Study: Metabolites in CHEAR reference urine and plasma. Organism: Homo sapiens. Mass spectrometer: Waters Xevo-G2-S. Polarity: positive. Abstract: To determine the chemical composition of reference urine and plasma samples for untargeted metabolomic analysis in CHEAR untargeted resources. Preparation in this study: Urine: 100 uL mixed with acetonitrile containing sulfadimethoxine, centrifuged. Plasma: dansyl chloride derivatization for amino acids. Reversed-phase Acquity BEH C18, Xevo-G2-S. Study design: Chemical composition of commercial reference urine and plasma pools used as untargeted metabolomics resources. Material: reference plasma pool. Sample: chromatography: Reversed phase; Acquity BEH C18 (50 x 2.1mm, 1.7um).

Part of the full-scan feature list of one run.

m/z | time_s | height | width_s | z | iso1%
596.224 | 565 | 1.0e2 | 8 | - | -
155.072 | 565 | 9.7e1 | 8 | - | -
190.045 | 565 | 8.5e1 | 4 | - | -
1131.034 | 565 | 8.3e1 | 21 | - | -
1169.481 | 565 | 7.9e1 | 9 | - | -
610.185 | 565 | 6.3e1 | 9 | - | -
583.726 | 565 | 6.1e1 | 7 | - | -
1114.551 | 566 | 7.5e2 | 7 | - | -
1113.587 | 566 | 6.9e2 | 3 | - | -
1177.505 | 566 | 5.3e2 | 17 | - | -
1155.516 | 566 | 4.1e2 | 6 | 1 | 57
274.022 | 566 | 2.6e2 | 5 | - | -
397.176 | 566 | 2.2e2 | 5 | - | -
426.182 | 566 | 1.3e2 | 15 | - | -
539.270 | 566 | 1.3e2 | 7 | - | -
79.017 | 566 | 1.1e2 | 12 | - | -
128.065 | 566 | 8.5e1 | 9 | - | -
556.164 | 567 | 2.3e2 | 7 | - | -
556.126 | 567 | 1.7e2 | 7 | - | -
193.050 | 567 | 1.4e2 | 8 | - | -
1179.508 | 567 | 1.3e2 | 10 | - | -
1111.381 | 567 | 1.2e2 | 6 | - | -
600.222 | 568 | 2.7e2 | 11 | - | -
146.061 | 568 | 2.1e2 | 25 | - | -
1115.571 | 568 | 1.9e2 | 30 | - | -
559.265 | 568 | 1.9e2 | 7 | - | -
888.879 | 568 | 1.7e2 | 9 | - | -
1177.996 | 568 | 1.2e2 | 5 | - | -
409.206 | 568 | 1.1e2 | 19 | - | -
538.289 | 568 | 9.9e1 | 8 | - | -
354.284 | 568 | 9.1e1 | 10 | - | -
586.227 | 568 | 7.7e1 | 7 | - | -
1133.492 | 570 | 5.4e2 | 14 | - | -
1114.589 | 570 | 3.5e2 | 6 | - | -
557.210 | 570 | 3.2e2 | 11 | - | -
853.385 | 570 | 2.2e2 | 11 | - | -
583.736 | 570 | 2.2e2 | 8 | - | -
510.274 | 570 | 2.0e2 | 14 | - | -
359.229 | 570 | 1.9e2 | 8 | - | -
155.077 | 570 | 1.4e2 | 7 | - | -
575.754 | 572 | 6.7e2 | 12 | - | -
556.345 | 572 | 4.3e2 | 10 | 1 | 48
595.239 | 572 | 3.6e2 | 6 | - | -
1165.454 | 572 | 3.4e2 | 6 | 1 | 64
592.276 | 572 | 2.4e2 | 13 | - | -
594.202 | 572 | 2.3e2 | 4 | - | -
1157.535 | 572 | 1.5e2 | 8 | - | -
539.278 | 572 | 1.4e2 | 7 | - | -
580.274 | 573 | 5.8e2 | 10 | 1 | 16
191.050 | 573 | 4.3e2 | 5 | - | -
582.734 | 573 | 2.7e2 | 5 | - | -
481.139 | 573 | 9.3e1 | 10 | - | -
556.380 | 573 | 8.0e1 | 14 | - | -
578.204 | 574 | 3.6e2 | 6 | - | -
199.179 | 574 | 3.2e2 | 12 | - | -
1150.482 | 574 | 2.8e2 | 6 | - | -
1135.556 | 574 | 2.8e2 | 8 | - | -
539.260 | 574 | 2.3e2 | 9 | - | -
255.641 | 574 | 1.6e2 | 9 | - | -
1174.999 | 574 | 9.0e1 | 5 | - | -
80.051 | 574 | 8.8e1 | 16 | - | -
1164.479 | 575 | 3.3e2 | 8 | 1 | 114
398.191 | 575 | 2.2e2 | 23 | - | -
1157.517 | 575 | 2.0e2 | 5 | - | -
155.069 | 575 | 1.9e2 | 8 | - | -
136.074 | 575 | 1.8e2 | 9 | - | -
879.361 | 575 | 1.4e2 | 8 | - | -
879.838 | 575 | 8.3e1 | 19 | - | -
575.749 | 576 | 6.9e2 | 21 | - | -
538.266 | 576 | 4.6e2 | 14 | - | -
1164.460 | 576 | 2.7e2 | 13 | - | -
137.988 | 576 | 2.1e2 | 16 | - | -
283.107 | 576 | 1.5e2 | 5 | - | -
1171.482 | 576 | 1.2e2 | 17 | - | -
559.295 | 577 | 6.7e2 | 4 | - | -
583.232 | 577 | 3.7e2 | 16 | - | -
1135.515 | 577 | 3.0e2 | 8 | - | -
1155.488 | 577 | 2.2e2 | 6 | - | -
298.621 | 577 | 2.2e2 | 8 | - | -
1149.464 | 577 | 2.0e2 | 31 | - | -
99.532 | 577 | 1.2e2 | 11 | - | -
102.039 | 577 | 1.2e2 | 8 | - | -
167.016 | 577 | 1.1e2 | 6 | - | -
889.862 | 577 | 8.8e1 | 8 | - | -
256.015 | 578 | 3.1e2 | 21 | - | -
1150.523 | 578 | 2.3e2 | 9 | - | -
576.258 | 578 | 2.2e2 | 17 | - | -
191.053 | 579 | 4.1e2 | 5 | - | -
359.229 | 579 | 2.1e2 | 4 | - | -
595.206 | 579 | 1.0e2 | 15 | - | -
192.049 | 579 | 9.3e1 | 11 | - | -
225.151 | 579 | 8.1e1 | 8 | - | -
274.027 | 580 | 3.1e2 | 14 | - | -
1114.531 | 580 | 2.8e2 | 8 | 1 | 52
1112.461 | 580 | 2.1e2 | 15 | - | -
852.910 | 580 | 1.1e2 | 9 | - | -
88.025 | 580 | 9.6e1 | 11 | - | -
559.281 | 581 | 1.2e3 | 8 | - | -
359.246 | 581 | 4.5e2 | 15 | - | -
1113.508 | 581 | 4.2e2 | 15 | - | -
601.248 | 581 | 3.6e2 | 10 | - | -
1164.440 | 581 | 2.7e2 | 9 | - | -
1156.529 | 581 | 2.3e2 | 13 | 1 | 67
278.641 | 581 | 2.1e2 | 12 | - | -
280.097 | 582 | 3.2e2 | 8 | - | -
90.526 | 582 | 2.7e2 | 13 | - | -
570.291 | 582 | 2.1e2 | 11 | - | -
601.263 | 582 | 8.2e1 | 15 | - | -
118.067 | 582 | 6.7e1 | 14 | - | -
1177.488 | 583 | 7.3e2 | 8 | - | -
425.189 | 583 | 3.4e2 | 14 | - | -
1172.482 | 583 | 1.9e2 | 13 | - | -
1111.646 | 583 | 1.4e2 | 14 | - | -
627.318 | 583 | 1.3e2 | 6 | - | -
1114.557 | 584 | 8.8e2 | 15 | - | -
1166.474 | 584 | 2.6e2 | 4 | - | -
125.986 | 584 | 1.8e2 | 5 | - | -
1136.551 | 584 | 1.6e2 | 7 | - | -
1178.463 | 584 | 1.6e2 | 7 | - | -
609.186 | 584 | 1.6e2 | 8 | - | -
258.013 | 584 | 1.2e2 | 21 | - | -
556.077 | 584 | 8.1e1 | 9 | - | -
1133.533 | 585 | 1.7e3 | 27 | - | -
298.112 | 585 | 6.7e2 | 8 | - | -
580.274 | 585 | 5.5e2 | 10 | - | -
335.125 | 585 | 2.1e2 | 13 | - | -
283.105 | 585 | 1.7e2 | 12 | - | -
1186.454 | 585 | 1.2e2 | 8 | - | -
576.251 | 586 | 3.2e2 | 11 | - | -
1155.526 | 586 | 3.0e2 | 27 | - | -
274.036 | 586 | 2.4e2 | 8 | - | -
425.171 | 586 | 2.4e2 | 13 | - | -
539.257 | 586 | 1.6e2 | 6 | - | -
611.201 | 586 | 1.6e2 | 6 | - | -
171.151 | 586 | 1.4e2 | 10 | - | -
1171.459 | 586 | 1.3e2 | 13 | - | -
137.985 | 586 | 9.4e1 | 6 | - | -
600.240 | 587 | 1.2e3 | 27 | 1 | 28
556.212 | 587 | 9.7e2 | 14 | - | -
538.266 | 587 | 4.8e2 | 6 | - | -
582.738 | 587 | 4.4e2 | 18 | - | -
298.125 | 587 | 4.2e2 | 8 | - | -
1156.514 | 587 | 4.0e2 | 7 | - | -
580.246 | 587 | 2.8e2 | 8 | - | -
556.357 | 587 | 2.3e2 | 10 | - | -
595.218 | 587 | 2.0e2 | 12 | - | -
1178.503 | 588 | 4.7e2 | 4 | - | -
1175.509 | 588 | 2.3e2 | 7 | - | -
889.366 | 588 | 1.1e2 | 8 | - | -
1182.472 | 588 | 7.0e1 | 7 | - | -
556.332 | 589 | 7.7e2 | 17 | - | -
1135.535 | 589 | 5.2e2 | 26 | - | -
120.080 | 589 | 2.2e2 | 8 | - | -
557.168 | 589 | 1.8e2 | 7 | - | -
137.990 | 589 | 1.7e2 | 8 | - | -
1174.484 | 589 | 1.4e2 | 8 | - | -
1167.465 | 589 | 1.4e2 | 7 | - | -
578.197 | 589 | 1.3e2 | 7 | - | -
141.962 | 589 | 1.1e2 | 11 | - | -
1174.974 | 589 | 1.0e2 | 8 | - | -
580.237 | 589 | 8.8e1 | 8 | - | -
1179.483 | 589 | 7.8e1 | 14 | - | -
560.281 | 591 | 1.1e2 | 10 | - | -
1187.457 | 592 | 1.0e2 | 18 | - | -
305.603 | 593 | 2.6e2 | 11 | - | -
594.235 | 595 | 5.4e2 | 11 | - | -
